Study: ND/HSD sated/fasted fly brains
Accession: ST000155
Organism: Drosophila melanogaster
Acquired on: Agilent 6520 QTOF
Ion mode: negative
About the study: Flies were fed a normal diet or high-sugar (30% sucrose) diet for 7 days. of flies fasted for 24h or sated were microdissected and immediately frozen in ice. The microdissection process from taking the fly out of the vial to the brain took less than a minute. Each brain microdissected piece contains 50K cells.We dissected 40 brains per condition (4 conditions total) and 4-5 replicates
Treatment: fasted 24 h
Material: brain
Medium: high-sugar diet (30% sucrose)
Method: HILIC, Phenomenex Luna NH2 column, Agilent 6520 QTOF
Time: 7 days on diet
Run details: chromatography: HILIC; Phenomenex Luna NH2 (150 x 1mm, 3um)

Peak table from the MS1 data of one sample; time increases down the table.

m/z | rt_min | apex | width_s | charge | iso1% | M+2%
96.971 | 24.86 | 8.8e2 | 15 | - | - | -
672.753 | 24.86 | 7.2e2 | 47 | - | - | -
559.812 | 24.86 | 6.3e2 | 10 | - | - | -
343.996 | 24.87 | 8.5e2 | 15 | - | - | -
212.914 | 24.89 | 1.3e3 | 41 | - | - | -
276.880 | 24.89 | 9.7e2 | 36 | - | - | -
276.931 | 24.89 | 9.0e2 | 14 | - | - | -
716.760 | 24.89 | 7.2e2 | 109 | 1 | 73 | -
337.064 | 24.89 | 6.4e2 | 8 | - | - | -
415.877 | 24.91 | 1.7e3 | 10 | - | - | -
155.061 | 24.91 | 1.1e3 | 11 | - | - | -
550.763 | 24.91 | 1.0e3 | 14 | - | - | -
701.799 | 24.91 | 6.7e2 | 65 | - | - | -
353.857 | 24.94 | 1.3e3 | 117 | - | - | -
390.871 | 24.94 | 7.9e2 | 11 | - | - | -
674.783 | 24.96 | 8.8e2 | 13 | 1 | 45 | -
596.817 | 24.97 | 1.4e3 | 34 | 1 | 56 | -
621.824 | 24.97 | 9.2e2 | 146 | - | - | -
968.002 | 24.99 | 8.4e2 | 35 | - | - | -
544.844 | 24.99 | 6.6e2 | 41 | - | - | -
491.801 | 24.99 | 6.5e2 | 46 | - | - | -
233.043 | 25.01 | 8.9e2 | 6 | - | - | -
313.899 | 25.01 | 6.8e2 | 6 | - | - | -
378.990 | 25.02 | 7.8e2 | 13 | - | - | -
143.108 | 25.02 | 7.3e2 | 38 | - | - | -
371.868 | 25.06 | 1.3e3 | 26 | - | - | -
332.892 | 25.06 | 8.3e2 | 12 | - | - | -
150.939 | 25.07 | 1.1e3 | 53 | - | - | -
551.818 | 25.07 | 8.3e2 | 16 | - | - | -
283.262 | 25.07 | 7.3e2 | 26 | - | - | -
595.801 | 25.09 | 8.7e2 | 6 | - | - | -
312.980 | 25.11 | 8.0e2 | 9 | - | - | -
630.799 | 25.11 | 7.6e2 | 14 | - | - | -
838.737 | 25.11 | 6.7e2 | 16 | - | - | -
291.088 | 25.12 | 8.9e2 | 14 | - | - | -
285.047 | 25.12 | 8.0e2 | 11 | - | - | -
381.906 | 25.12 | 7.1e2 | 50 | - | - | -
337.063 | 25.12 | 6.8e2 | 15 | - | - | -
544.846 | 25.14 | 7.1e2 | 15 | - | - | -
176.977 | 25.14 | 7.1e2 | 6 | - | - | -
255.233 | 25.16 | 1.0e3 | 42 | - | - | -
348.856 | 25.16 | 7.9e2 | 31 | - | - | -
594.776 | 25.17 | 1.7e3 | 148 | - | - | -
604.811 | 25.17 | 8.0e2 | 20 | - | - | -
196.907 | 25.19 | 1.6e3 | 23 | - | - | -
155.061 | 25.19 | 1.1e3 | 12 | - | - | -
432.830 | 25.19 | 1.1e3 | 52 | - | - | -
132.938 | 25.21 | 1.8e3 | 11 | - | - | -
416.872 | 25.21 | 1.5e3 | 89 | - | - | -
339.894 | 25.21 | 1.2e3 | 18 | - | - | -
598.817 | 25.21 | 6.3e2 | 50 | - | - | -
452.830 | 25.22 | 7.0e2 | 23 | - | - | -
378.991 | 25.24 | 7.9e2 | 19 | - | - | -
314.896 | 25.26 | 1.1e3 | 17 | - | - | -
683.790 | 25.26 | 1.1e3 | 276 | - | - | -
270.930 | 25.26 | 9.7e2 | 13 | - | - | -
374.854 | 25.27 | 1.5e3 | 122 | - | - | -
295.891 | 25.27 | 7.0e2 | 31 | - | - | -
380.903 | 25.29 | 1.7e3 | 8 | 1 | 41 | -
317.889 | 25.29 | 8.4e2 | 50 | - | - | -
551.818 | 25.29 | 7.9e2 | 15 | - | - | -
175.957 | 25.29 | 6.9e2 | 7 | - | - | -
478.835 | 25.31 | 8.3e2 | 20 | - | - | -
272.881 | 25.32 | 1.2e3 | 35 | - | - | -
537.806 | 25.32 | 9.8e2 | 166 | - | - | -
630.792 | 25.34 | 6.8e2 | 28 | - | - | -
291.084 | 25.34 | 6.3e2 | 11 | - | - | -
176.932 | 25.36 | 1.4e3 | 16 | - | - | -
212.913 | 25.37 | 1.3e3 | 25 | - | - | -
492.800 | 25.37 | 6.9e2 | 80 | - | - | -
252.923 | 25.41 | 1.2e3 | 45 | - | - | -
253.021 | 25.41 | 8.7e2 | 19 | - | - | -
337.065 | 25.41 | 7.1e2 | 15 | - | - | -
314.894 | 25.42 | 1.1e3 | 12 | - | - | -
198.998 | 25.42 | 8.2e2 | 13 | - | - | -
362.895 | 25.42 | 7.1e2 | 23 | - | - | -
138.937 | 25.44 | 1.7e3 | 68 | - | - | -
614.782 | 25.44 | 6.9e2 | 128 | - | - | -
371.868 | 25.46 | 1.4e3 | 77 | - | - | -
212.915 | 25.46 | 9.6e2 | 10 | - | - | -
416.869 | 25.47 | 1.2e3 | 7 | - | - | -
478.841 | 25.47 | 6.6e2 | 6 | - | - | -
373.860 | 25.47 | 6.5e2 | 30 | - | - | -
340.895 | 25.47 | 6.4e2 | 9 | - | - | -
413.861 | 25.49 | 1.7e3 | 7 | - | - | -
276.929 | 25.49 | 8.0e2 | 24 | - | - | -
208.069 | 25.51 | 7.9e2 | 58 | - | - | -
968.008 | 25.51 | 7.6e2 | 18 | - | - | -
283.264 | 25.51 | 6.9e2 | 46 | - | - | -
176.933 | 25.52 | 1.4e3 | 14 | - | - | -
597.821 | 25.52 | 8.0e2 | 5 | - | - | -
390.859 | 25.52 | 7.8e2 | 8 | - | - | -
168.962 | 25.54 | 9.0e2 | 45 | - | - | -
593.778 | 25.54 | 7.5e2 | 99 | - | - | -
350.854 | 25.54 | 7.0e2 | 5 | - | - | -
198.952 | 25.56 | 8.7e2 | 40 | - | - | -
559.807 | 25.56 | 6.9e2 | 55 | - | - | -
196.903 | 25.57 | 1.4e3 | 10 | - | - | -
314.892 | 25.57 | 1.3e3 | 39 | - | - | -
155.061 | 25.57 | 9.9e2 | 5 | - | - | -
736.767 | 25.57 | 7.1e2 | 65 | - | - | -
176.978 | 25.57 | 6.8e2 | 16 | - | - | -
254.908 | 25.61 | 1.6e3 | 32 | - | - | -
390.868 | 25.61 | 8.8e2 | 9 | - | - | -
544.847 | 25.61 | 7.8e2 | 19 | - | - | -
551.821 | 25.61 | 6.8e2 | 9 | - | - | -
381.909 | 25.61 | 6.3e2 | 7 | - | - | -
313.903 | 25.62 | 9.5e2 | 35 | - | - | -
535.088 | 25.64 | 1.4e3 | 14 | - | - | -
208.068 | 25.64 | 7.2e2 | 28 | - | - | -
400.862 | 25.64 | 7.1e2 | 25 | - | - | -
332.880 | 25.66 | 8.9e2 | 7 | - | - | -
340.890 | 25.67 | 8.3e2 | 11 | - | - | -
176.932 | 25.69 | 1.4e3 | 55 | - | - | -
287.913 | 25.69 | 8.0e2 | 32 | - | - | -
276.882 | 25.71 | 8.3e2 | 23 | - | - | -
595.794 | 25.72 | 1.0e3 | 24 | - | - | -
330.849 | 25.72 | 9.7e2 | 11 | - | - | -
313.898 | 25.72 | 7.7e2 | 8 | - | - | -
317.888 | 25.72 | 7.6e2 | 7 | - | - | -
742.757 | 25.72 | 6.4e2 | 31 | - | - | -
413.862 | 25.74 | 1.8e3 | 6 | - | - | -
372.864 | 25.74 | 1.6e3 | 144 | - | - | -
199.001 | 25.74 | 9.7e2 | 20 | - | - | -
491.801 | 25.74 | 7.1e2 | 11 | - | - | -
492.805 | 25.74 | 6.4e2 | 7 | - | - | -
390.861 | 25.76 | 8.5e2 | 12 | - | - | -
699.795 | 25.76 | 8.3e2 | 84 | - | - | -
372.961 | 25.76 | 6.8e2 | 4 | - | - | -
597.818 | 25.77 | 6.9e2 | 12 | - | - | -
196.907 | 25.79 | 1.4e3 | 7 | - | - | -
254.958 | 25.79 | 9.7e2 | 13 | - | - | -
176.045 | 25.81 | 1.2e3 | 82 | - | - | -
276.929 | 25.81 | 8.6e2 | 9 | - | - | -
317.894 | 25.81 | 7.4e2 | 16 | - | - | -
197.041 | 25.82 | 7.4e2 | 24 | - | - | -
516.805 | 25.84 | 8.4e2 | 26 | - | - | -
358.880 | 25.86 | 1.7e3 | 66 | - | - | -
655.794 | 25.86 | 1.4e3 | 284 | - | - | -
276.879 | 25.86 | 1.0e3 | 31 | - | - | -
559.805 | 25.86 | 6.4e2 | 35 | - | - | -
596.818 | 25.87 | 1.8e3 | 47 | - | - | -
330.906 | 25.87 | 1.7e3 | 89 | - | - | -
374.851 | 25.87 | 1.5e3 | 11 | 1 | 33 | -
272.883 | 25.87 | 1.3e3 | 51 | - | - | -
332.889 | 25.87 | 1.1e3 | 11 | - | - | -
150.936 | 25.87 | 1.0e3 | 8 | - | - | -
630.795 | 25.87 | 7.3e2 | 28 | - | - | -
544.844 | 25.87 | 6.8e2 | 9 | - | - | -
137.937 | 25.89 | 2.0e3 | 181 | - | - | -
285.048 | 25.89 | 1.3e3 | 30 | - | - | -
114.927 | 25.89 | 1.2e3 | 40 | - | - | -
623.820 | 25.89 | 7.7e2 | 102 | - | - | -
198.955 | 25.89 | 7.7e2 | 14 | - | - | -
701.794 | 25.89 | 7.3e2 | 13 | - | - | -
786.759 | 25.89 | 6.3e2 | 117 | - | - | -
337.062 | 25.91 | 7.5e2 | 32 | - | - | -
492.794 | 25.91 | 6.7e2 | 11 | - | - | -
733.771 | 25.91 | 6.4e2 | 41 | - | - | -
330.847 | 25.92 | 9.4e2 | 23 | - | - | -
150.941 | 25.92 | 9.3e2 | 32 | - | - | -
699.795 | 25.92 | 7.9e2 | 36 | - | - | -
354.956 | 25.94 | 1.5e3 | 117 | - | - | -
348.857 | 25.94 | 1.1e3 | 25 | - | - | -
276.928 | 25.94 | 8.1e2 | 17 | - | - | -
295.887 | 25.96 | 9.9e2 | 26 | - | - | -
255.234 | 25.96 | 9.6e2 | 88 | - | - | -
312.985 | 25.96 | 7.9e2 | 10 | - | - | -
143.108 | 25.96 | 6.8e2 | 24 | - | - | -
640.782 | 25.97 | 1.0e3 | 191 | - | - | -
478.836 | 25.97 | 1.0e3 | 35 | - | - | -
255.231 | 25.97 | 9.0e2 | 15 | - | - | -
520.848 | 25.99 | 1.8e3 | 181 | - | - | -
212.913 | 25.99 | 1.4e3 | 58 | - | - | -
319.891 | 25.99 | 7.7e2 | 12 | - | - | -
659.791 | 25.99 | 6.5e2 | 79 | - | - | -
674.789 | 26.01 | 7.0e2 | 36 | - | - | -
544.840 | 26.02 | 7.4e2 | 7 | - | - | -
554.820 | 26.04 | 1.1e3 | 7 | - | - | -
581.814 | 26.04 | 9.5e2 | 34 | - | - | -
392.853 | 26.04 | 8.4e2 | 8 | - | - | -
516.796 | 26.04 | 8.0e2 | 10 | - | - | -
175.954 | 26.04 | 7.6e2 | 11 | - | - | -
253.019 | 26.06 | 7.9e2 | 33 | - | - | -
684.795 | 26.06 | 6.7e2 | 23 | - | - | -
252.923 | 26.07 | 1.3e3 | 29 | - | - | -
502.837 | 26.07 | 9.9e2 | 102 | - | - | -
556.806 | 26.07 | 6.7e2 | 33 | - | - | -
432.833 | 26.11 | 1.0e3 | 50 | - | - | -
759.767 | 26.11 | 9.3e2 | 86 | - | - | -
735.770 | 26.11 | 7.9e2 | 110 | - | - | -
637.785 | 26.12 | 1.1e3 | 267 | - | - | -
550.769 | 26.12 | 8.1e2 | 72 | - | - | -
390.866 | 26.14 | 8.8e2 | 36 | - | - | -
413.874 | 26.16 | 1.8e3 | 12 | - | - | -
314.897 | 26.16 | 1.4e3 | 26 | - | - | -
983.998 | 26.16 | 9.4e2 | 10 | - | - | -
253.022 | 26.16 | 9.0e2 | 17 | - | - | -
505.988 | 26.17 | 1.2e3 | 19 | - | - | -
452.828 | 26.17 | 7.5e2 | 65 | - | - | -
